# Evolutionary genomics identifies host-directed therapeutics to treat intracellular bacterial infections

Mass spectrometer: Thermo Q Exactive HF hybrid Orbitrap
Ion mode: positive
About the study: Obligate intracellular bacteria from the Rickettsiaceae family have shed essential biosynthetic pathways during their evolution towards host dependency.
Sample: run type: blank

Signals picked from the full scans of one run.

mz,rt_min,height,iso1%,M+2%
400.8449,1.10,1.1e6,-,-
143.9808,1.10,1.1e6,-,-
268.0629,1.10,1.0e6,-,-
152.9948,1.10,8.9e5,-,-
170.9849,1.10,8.1e5,-,-
413.9929,1.10,7.6e5,-,-
202.9960,1.10,7.2e5,-,-
171.9928,1.10,6.8e5,-,-
360.8198,1.10,6.7e5,-,-
247.1539,1.10,4.8e5,-,-
431.8234,1.10,4.2e5,-,-
222.0163,1.10,4.0e5,-,-
169.0857,1.10,3.5e5,-,-
151.1116,1.10,3.2e5,-,-
197.1171,1.10,3.1e5,-,-
171.9593,1.10,3.0e5,-,-
203.1276,1.10,2.8e5,-,-
111.0804,1.10,2.3e5,-,-
226.2164,1.10,2.0e5,-,-
229.1433,1.11,1.4e6,-,-
331.2089,1.11,1.3e6,-,-
213.1847,1.11,5.7e5,-,-
274.2010,1.11,4.4e5,-,-
204.9914,1.11,4.2e5,-,-
252.1808,1.11,3.7e5,-,-
77.3054,1.11,3.5e5,-,-
651.6789,1.11,3.4e5,-,-
81.5620,1.11,2.7e5,-,-
193.1223,1.11,2.6e5,-,-
321.8853,1.11,2.0e5,-,-
246.1698,1.11,1.1e6,-,-
219.1954,1.11,8.5e5,-,-
262.1647,1.11,6.5e5,-,-
233.1747,1.11,5.7e5,-,-
112.5195,1.11,4.7e5,-,-
282.1908,1.11,4.4e5,-,-
130.5333,1.11,4.1e5,-,-
408.8262,1.11,4.1e5,-,-
207.0173,1.11,3.2e5,-,-
173.1172,1.11,2.4e5,-,-
189.1485,1.11,2.1e5,-,-
62.7952,1.12,1.3e6,-,-
62.7963,1.12,8.1e5,-,-
184.0177,1.12,4.4e5,-,-
175.1329,1.12,4.1e5,-,-
507.3186,1.12,4.1e5,-,-
179.0637,1.12,3.9e5,-,-
276.1803,1.12,2.5e5,-,-
109.9987,1.12,1.9e5,-,-
110.0410,1.12,1.8e5,-,-
296.2430,1.13,1.0e6,-,-
227.1640,1.13,8.7e5,-,-
117.0910,1.13,8.3e5,-,-
141.9552,1.13,7.3e5,-,-
258.1698,1.13,6.6e5,-,-
241.1433,1.13,4.9e5,-,-
209.1535,1.13,4.4e5,-,-
198.1488,1.13,4.2e5,-,-
333.9129,1.13,3.7e5,-,-
232.1542,1.13,3.5e5,-,-
242.1749,1.13,3.4e5,-,-
262.2012,1.13,2.6e5,-,-
474.8457,1.14,3.4e5,-,-
265.1642,1.14,3.2e5,-,-
89.0083,1.14,3.2e5,-,-
141.9879,1.14,2.2e5,-,-
140.9666,1.14,2.0e5,-,-
278.1597,1.14,8.4e5,-,-
324.2016,1.14,5.9e5,-,-
192.1381,1.14,4.3e5,-,-
169.1335,1.14,3.9e5,-,-
425.7887,1.14,2.8e5,-,-
245.2110,1.15,1.5e6,-,-
461.3633,1.15,1.1e6,44,-
155.1066,1.15,1.1e6,-,-
131.9297,1.15,1.1e6,-,-
529.3320,1.15,1.0e6,60,-
139.9985,1.15,8.1e5,-,-
190.9782,1.15,7.9e5,-,-
336.2016,1.15,5.8e5,-,-
196.1178,1.15,4.6e5,-,-
87.0441,1.15,4.2e5,-,-
152.1280,1.15,3.6e5,-,-
166.9986,1.15,3.4e5,-,-
123.1168,1.15,3.2e5,-,-
243.1953,1.15,3.2e5,-,-
89.0597,1.15,2.3e5,-,-
144.9717,1.15,2.3e5,-,-
184.1333,1.15,1.9e5,-,-
141.9275,1.15,1.6e5,-,-
240.1440,1.16,1.5e6,-,-
109.1012,1.16,9.6e5,-,-
131.5335,1.16,6.9e5,-,-
290.1595,1.16,4.9e5,-,-
188.1644,1.16,4.3e5,-,-
292.1752,1.16,3.0e5,-,-
201.1121,1.16,2.5e5,-,-
226.2162,1.16,2.4e5,-,-
86.0601,1.16,2.3e5,-,-
324.8797,1.16,2.0e5,-,-
196.1548,1.16,7.2e5,-,-
223.1176,1.16,6.4e5,-,-
117.0278,1.16,2.9e5,-,-
238.1650,1.16,2.0e5,-,-
551.3452,1.17,1.2e6,61,-
298.1858,1.17,7.6e5,-,-
447.3473,1.17,6.6e5,50,-
700.4258,1.17,3.9e5,-,-
362.2260,1.17,3.6e5,-,-
357.8764,1.17,2.2e5,-,-
287.2217,1.17,2.1e5,-,-
339.9284,1.17,1.7e5,-,-
295.2114,1.17,1.2e6,-,-
312.2378,1.17,1.1e6,-,-
137.9876,1.17,5.9e5,-,-
176.9526,1.17,5.4e5,-,-
151.0324,1.17,5.4e5,-,-
182.9973,1.17,4.9e5,-,-
227.1751,1.17,3.3e5,-,-
497.7189,1.17,3.1e5,-,-
98.9721,1.17,2.1e5,-,-
402.8219,1.17,2.1e5,-,-
202.1225,1.17,2.0e5,-,-
469.3608,1.18,1.3e6,50,-
416.2672,1.18,1.0e6,-,-
261.0722,1.18,5.8e5,-,-
384.8082,1.18,3.0e5,-,-
231.1954,1.18,2.8e5,-,-
641.6504,1.18,2.3e5,-,-
158.1175,1.19,9.5e5,-,-
573.3581,1.19,9.2e5,78,-
182.9390,1.19,5.0e5,-,-
204.1231,1.19,2.5e5,-,-
321.8857,1.19,2.5e5,-,-
92.0369,1.19,2.4e5,-,-
189.9819,1.19,1.6e5,-,-
191.1639,1.19,7.2e5,-,-
254.1960,1.19,6.6e5,-,-
132.5312,1.19,4.2e5,-,-
214.1438,1.19,4.2e5,-,-
77.0389,1.19,3.4e5,-,-
174.1489,1.19,3.4e5,-,-
75.0998,1.19,2.3e5,-,-
183.6831,1.19,2.0e5,-,-
117.0910,1.20,1.2e6,-,-
328.1964,1.20,9.7e5,-,-
238.2011,1.20,5.7e5,-,-
109.5152,1.20,3.1e5,-,-
419.3158,1.20,2.8e5,-,-
371.9462,1.20,2.7e5,-,-
149.1172,1.20,2.4e5,-,-
217.9793,1.20,1.6e5,-,-
157.1222,1.20,1.5e5,-,-
284.2066,1.21,1.4e6,-,-
595.3708,1.21,1.0e6,82,-
448.3369,1.21,4.3e5,-,-
175.1328,1.21,3.4e5,-,-
382.2945,1.21,2.4e5,-,-
337.1204,1.21,2.3e5,-,-
343.9240,1.21,2.2e5,-,-
182.9945,1.22,1.4e6,-,-
458.3215,1.22,1.2e6,56,-
390.0600,1.22,1.1e6,-,-
788.4786,1.22,5.2e5,-,-
494.9638,1.22,3.4e5,-,-
304.1752,1.22,3.2e5,-,-
175.5348,1.22,2.7e5,-,-
146.9872,1.22,2.4e5,-,-
182.2910,1.22,2.0e5,-,-
231.1590,1.22,1.3e5,-,-
180.0218,1.22,1.0e6,-,-
113.0167,1.22,1.0e6,-,-
617.3842,1.22,9.9e5,67,-
425.2691,1.22,8.9e5,-,-
165.1120,1.22,6.7e5,-,-
183.0296,1.22,6.3e5,-,-
372.2226,1.22,6.2e5,-,-
215.1639,1.22,5.1e5,-,-
470.3504,1.22,3.7e5,-,-
279.8577,1.22,3.2e5,-,-
167.9820,1.22,2.5e5,-,-
393.7993,1.22,2.5e5,-,-
107.0855,1.22,1.7e5,-,-
160.1331,1.23,8.8e5,-,-
170.9609,1.23,8.2e5,-,-
195.1235,1.23,7.1e5,-,-
322.8828,1.23,6.5e5,-,-
463.3423,1.23,5.7e5,-,-
832.5042,1.23,4.2e5,-,-
266.1960,1.23,3.9e5,-,-
237.1330,1.23,3.8e5,-,-
143.1066,1.23,3.8e5,-,-
249.1695,1.23,3.6e5,-,-
476.8458,1.23,3.4e5,-,-
112.5193,1.23,3.4e5,-,-
100.0136,1.23,3.4e5,-,-
201.9910,1.23,2.9e5,-,-
413.7611,1.23,2.4e5,-,-
299.9123,1.23,2.2e5,-,-
86.0964,1.23,2.1e5,-,-
